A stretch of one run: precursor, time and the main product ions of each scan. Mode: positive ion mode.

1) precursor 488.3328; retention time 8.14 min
102.0642 2.1 | 133.0859 5.4 | 177.1120 1.2 | 188.0971 1.1 | 233.1172 1.6 | 253.2910 1.2 | 351.1986 1.2 | 437.2476 1.2 | 485.8228 1.4 | 488.3333 100.0

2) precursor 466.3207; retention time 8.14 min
83.0884 4.5 | 85.0960 5.3 | 89.0624 6.2 | 133.0869 6.4 | 142.0903 6.0 | 146.0972 6.2 | 166.0897 6.2 | 199.1218 9.1 | 270.9818 4.7 | 466.3201 100.0

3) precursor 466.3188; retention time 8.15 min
80.0557 8.7 | 89.0566 7.9 | 141.1617 5.2 | 146.0923 5.4 | 155.0961 5.5 | 177.1181 5.4 | 178.1201 7.8 | 282.2844 8.1 | 464.4249 4.8 | 466.3226 100.0

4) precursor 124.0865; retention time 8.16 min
123.0937 22.0 | 124.0869 100.0

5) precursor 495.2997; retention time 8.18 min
209.1274 4.1 | 221.1517 3.9 | 223.1629 3.9 | 312.1944 3.9 | 354.2046 4.8 | 381.1946 4.8 | 440.9178 4.6 | 467.8329 6.6 | 469.4448 4.1 | 495.3027 100.0

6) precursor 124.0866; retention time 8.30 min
83.0600 4.9 | 124.0867 100.0

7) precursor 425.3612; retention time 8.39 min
81.0699 9.6 | 133.1102 10.6 | 175.1172 17.7 | 215.1410 11.3 | 257.1927 9.6 | 284.8089 12.9 | 341.2041 9.0 | 393.3608 16.1 | 411.3611 43.1 | 425.3623 100.0

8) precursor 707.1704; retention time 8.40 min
80.9475 7.1 | 160.1241 8.1 | 211.0484 7.4 | 303.0596 13.3 | 371.0946 8.1 | 431.0899 7.4 | 447.1171 18.4 | 567.3905 8.4 | 689.1609 9.1 | 707.1746 100.0

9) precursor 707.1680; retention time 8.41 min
99.0783 2.4 | 197.0157 2.4 | 327.1395 2.5 | 372.1012 2.4 | 373.0901 3.5 | 447.1259 3.1 | 451.2428 2.2 | 520.7726 2.5 | 543.0074 3.4 | 707.1705 100.0

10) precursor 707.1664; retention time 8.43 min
89.0559 4.4 | 151.0275 4.4 | 225.0472 4.4 | 299.0781 6.5 | 356.0746 5.2 | 371.0982 4.8 | 372.0839 3.9 | 429.0907 4.8 | 622.0458 4.5 | 707.1658 100.0

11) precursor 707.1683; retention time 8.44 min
115.0880 9.8 | 184.0696 6.7 | 212.1015 6.2 | 224.0659 5.6 | 239.1438 6.3 | 240.8984 4.9 | 286.0087 6.5 | 300.0638 7.4 | 491.3939 5.3 | 707.1673 100.0

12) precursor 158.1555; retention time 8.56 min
74.9379 5.2 | 103.0895 4.5 | 111.9357 5.5 | 115.9639 18.5 | 133.9820 8.3 | 158.1535 100.0

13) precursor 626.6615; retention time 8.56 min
210.9188 4.3 | 245.9397 4.8 | 247.9279 5.9 | 393.9740 8.7 | 478.9940 5.1 | 541.0043 12.0 | 559.0292 4.4 | 623.0328 100.0 | 624.0284 31.0 | 625.0374 6.3

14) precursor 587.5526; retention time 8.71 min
80.9486 15.4 | 82.9453 8.9 | 143.0678 10.2 | 248.8574 9.8 | 295.9798 8.2 | 346.7955 8.5 | 455.9859 8.5 | 558.0103 12.8 | 585.4258 9.8 | 587.5491 100.0

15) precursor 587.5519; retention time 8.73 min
82.9405 9.9 | 212.9105 5.6 | 243.1620 6.8 | 281.1416 7.2 | 284.8129 6.6 | 445.2893 6.4 | 558.0411 6.2 | 585.4066 7.0 | 586.0423 30.2 | 587.5457 100.0

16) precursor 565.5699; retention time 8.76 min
281.2954 18.5 | 282.2802 64.1 | 283.2846 16.3 | 299.3011 4.9 | 300.3167 4.3 | 309.3271 14.3 | 310.3116 71.7 | 311.3149 18.5 | 327.3352 14.6 | 565.5690 100.0

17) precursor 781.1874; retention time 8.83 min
89.0533 5.8 | 190.8985 9.9 | 223.0617 5.8 | 225.0417 9.2 | 252.9642 6.4 | 268.9792 5.8 | 371.1042 9.9 | 430.0718 9.7 | 447.1505 6.9 | 781.1882 100.0

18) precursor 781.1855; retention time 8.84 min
167.0587 6.6 | 299.0607 7.5 | 313.1162 4.2 | 342.7750 4.1 | 361.0245 4.5 | 371.0941 4.5 | 372.1047 4.6 | 373.0970 5.0 | 429.0830 5.6 | 781.1859 100.0

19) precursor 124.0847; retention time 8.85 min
83.0630 1.5 | 107.0595 2.3 | 124.0867 100.0

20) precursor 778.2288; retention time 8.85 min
215.0923 26.1 | 281.0447 32.3 | 285.0211 33.8 | 299.0631 100.0 | 355.0723 80.0 | 358.0550 37.7 | 359.0271 36.9 | 430.0853 24.6 | 442.7120 23.8 | 778.2242 24.6

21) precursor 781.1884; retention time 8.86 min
151.0387 6.9 | 175.1261 8.2 | 284.8109 6.1 | 285.8081 6.7 | 348.8122 8.5 | 371.0991 6.5 | 372.1019 8.2 | 446.1245 8.9 | 778.2253 7.8 | 781.1846 100.0

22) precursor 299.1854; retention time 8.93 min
251.9131 5.7 | 258.1593 6.9 | 265.2539 5.7 | 266.9987 7.3 | 271.9013 7.3 | 274.1693 5.4 | 286.0282 5.0 | 299.1836 100.0

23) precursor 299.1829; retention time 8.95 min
97.0987 7.7 | 188.0960 11.9 | 235.8886 9.0 | 251.8935 8.0 | 257.1556 7.4 | 258.9482 7.1 | 299.1816 100.0

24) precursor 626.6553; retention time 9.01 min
190.9024 17.4 | 245.9362 11.3 | 248.9234 6.4 | 351.9644 6.5 | 476.9968 6.5 | 478.9947 6.9 | 541.0154 14.0 | 559.0096 8.4 | 623.0311 100.0 | 624.0417 62.8

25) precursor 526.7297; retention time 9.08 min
163.9045 7.2 | 187.9394 9.7 | 190.9031 100.0 | 191.9011 9.7 | 192.9088 7.2 | 208.9152 20.1 | 253.1241 13.5 | 345.7946 10.7 | 462.7669 9.1 | 507.1546 7.8

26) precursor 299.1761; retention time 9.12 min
126.0867 28.6 | 151.0740 34.9 | 162.9096 60.3 | 184.8925 100.0 | 201.1261 31.7 | 254.1774 42.8 | 282.2788 31.7 | 283.1278 34.9 | 297.1646 58.7 | 297.1992 36.5

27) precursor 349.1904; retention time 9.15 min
123.0385 33.3 | 168.1262 69.9 | 209.0818 41.3 | 252.1219 30.1 | 277.2480 41.3 | 285.9405 36.5 | 347.1617 100.0

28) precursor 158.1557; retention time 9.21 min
74.9317 4.7 | 90.9788 10.1 | 102.0907 11.3 | 115.9644 10.6 | 132.0541 6.8 | 133.9714 4.2 | 158.1549 100.0

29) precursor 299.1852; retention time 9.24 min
89.0589 9.4 | 128.0469 5.5 | 158.0030 9.7 | 226.1647 6.8 | 235.8937 6.8 | 253.1754 8.1 | 283.1756 15.5 | 299.1825 100.0

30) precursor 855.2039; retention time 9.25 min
167.0563 11.2 | 190.9040 13.2 | 213.0163 12.5 | 224.0620 15.5 | 225.0479 25.1 | 269.9859 15.2 | 303.0353 12.2 | 352.7979 12.9 | 445.1190 11.6 | 855.2084 100.0

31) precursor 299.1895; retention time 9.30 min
101.0695 100.0 | 133.0864 66.7 | 162.0902 73.4 | 184.8746 53.3 | 238.1117 73.4 | 283.1970 60.0

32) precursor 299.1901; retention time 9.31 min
90.9754 48.0 | 98.0587 48.0 | 184.8880 100.0 | 202.1325 34.0 | 248.9862 40.0 | 252.8560 42.0 | 253.0412 44.0 | 259.1122 44.0

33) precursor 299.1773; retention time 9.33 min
245.1099 56.0 | 253.1740 100.0 | 259.2847 38.0 | 279.2402 32.0 | 282.2757 42.0

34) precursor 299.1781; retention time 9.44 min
90.9736 78.8 | 123.1139 34.9 | 132.9910 31.8 | 179.1049 40.9 | 190.0476 31.8 | 215.9909 39.4 | 219.9944 33.3 | 253.1797 100.0 | 253.2049 47.0 | 283.1826 33.3

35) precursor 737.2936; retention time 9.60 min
233.0805 7.7 | 293.8358 6.7 | 297.0857 6.7 | 457.2593 10.9 | 458.2567 9.1 | 551.0048 6.7 | 569.3791 100.0 | 570.3850 27.7 | 570.4812 6.4 | 571.4011 11.6

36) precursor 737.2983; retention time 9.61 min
149.1373 4.7 | 398.8451 5.5 | 457.2527 12.4 | 569.0124 4.5 | 569.3816 100.0 | 570.3813 52.8 | 571.3718 6.4 | 572.3335 4.7 | 626.0547 4.5 | 735.4788 10.4

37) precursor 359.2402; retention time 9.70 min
90.9769 3.0 | 135.0102 2.8 | 190.9044 44.3 | 191.9021 5.4 | 202.0687 2.9 | 208.9087 7.1 | 329.9319 3.0 | 357.1524 4.4 | 357.2577 5.1 | 359.2398 100.0

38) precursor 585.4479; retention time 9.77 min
80.9483 5.1 | 115.0054 4.0 | 164.9587 3.8 | 176.9886 4.9 | 190.0451 3.6 | 190.9012 4.0 | 248.8634 9.2 | 280.8602 3.6 | 529.3777 3.8 | 585.4506 100.0

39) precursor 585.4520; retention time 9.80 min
80.9467 10.3 | 82.9452 3.3 | 173.0558 2.1 | 190.9030 2.3 | 248.8659 7.0 | 266.0967 1.8 | 267.1188 1.7 | 352.9123 1.7 | 354.9921 1.7 | 585.4469 100.0

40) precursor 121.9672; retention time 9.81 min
80.9276 13.0 | 121.9642 100.0

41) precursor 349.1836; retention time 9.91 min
129.9883 3.9 | 147.0419 4.7 | 179.0682 4.8 | 196.0569 3.7 | 282.8221 3.4 | 310.3477 2.7 | 343.7199 2.5 | 347.1111 2.5 | 347.1890 5.8 | 349.1810 100.0

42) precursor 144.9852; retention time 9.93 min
121.9651 100.0 | 127.0699 3.0 | 131.9626 16.2 | 144.9821 14.1

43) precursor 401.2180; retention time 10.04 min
117.9576 30.9 | 352.6797 100.0 | 353.1792 58.3 | 353.6747 21.6 | 354.1736 22.7 | 378.0023 62.7 | 387.0167 21.9 | 389.7146 30.6 | 390.6954 21.6 | 399.3099 68.8

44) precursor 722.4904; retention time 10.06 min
383.1476 7.0 | 495.2704 6.7 | 551.3243 8.6 | 552.3350 6.8 | 608.4139 4.5 | 663.4518 10.1 | 664.4553 5.6 | 685.4369 100.0 | 686.4324 42.9 | 687.4389 6.3

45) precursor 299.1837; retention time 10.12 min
82.9413 7.3 | 90.9768 3.7 | 124.0805 5.3 | 132.0813 4.6 | 132.9892 5.3 | 184.8941 4.2 | 214.1103 4.8 | 282.2793 4.9 | 297.2115 4.8 | 299.1816 100.0

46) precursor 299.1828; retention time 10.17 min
90.9761 4.3 | 160.1165 5.2 | 184.8901 10.6 | 191.0749 8.4 | 241.1316 4.3 | 249.0415 5.0 | 283.1790 4.1 | 299.1855 100.0

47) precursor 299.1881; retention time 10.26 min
90.9783 75.0 | 107.9626 59.4 | 172.0851 81.2 | 207.1027 81.2 | 211.1250 75.0 | 233.0319 96.8 | 248.9132 81.2 | 252.0942 100.0 | 253.1769 68.7 | 283.1704 59.4

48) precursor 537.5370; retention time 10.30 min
190.9117 9.1 | 205.0262 11.0 | 255.2315 8.8 | 281.2982 64.0 | 282.2779 100.0 | 283.2859 28.6 | 284.2952 11.6 | 299.3064 47.9 | 535.3292 16.4 | 537.5408 77.1

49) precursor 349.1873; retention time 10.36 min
117.9593 2.5 | 249.1117 2.9 | 279.1372 2.0 | 289.0548 3.5 | 289.2487 2.0 | 291.1583 3.0 | 347.1516 4.3 | 347.2051 3.0 | 349.1846 100.0

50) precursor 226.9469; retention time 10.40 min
90.9761 100.0 | 115.9633 7.4 | 148.9602 8.2 | 151.0959 7.2 | 158.9662 28.1 | 159.0898 10.3 | 159.9359 6.6 | 161.9679 17.2 | 163.9649 14.6 | 184.9863 20.4

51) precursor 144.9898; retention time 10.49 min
103.9575 4.4 | 121.9655 100.0 | 123.9636 9.6 | 131.9627 27.8 | 134.9542 3.1

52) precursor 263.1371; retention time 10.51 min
150.9553 5.8 | 192.8731 6.1 | 197.0362 5.5 | 233.9073 12.9 | 234.9033 6.3 | 237.9122 5.5 | 245.1083 9.0 | 247.1281 6.1 | 261.1286 100.0 | 263.1354 46.7

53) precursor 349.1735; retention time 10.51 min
180.0278 33.3 | 187.1497 36.7 | 196.1011 38.3 | 215.0318 43.3 | 261.1354 68.3 | 280.9995 43.3 | 281.1356 38.3 | 301.1225 58.3 | 305.9428 31.7 | 347.1750 100.0
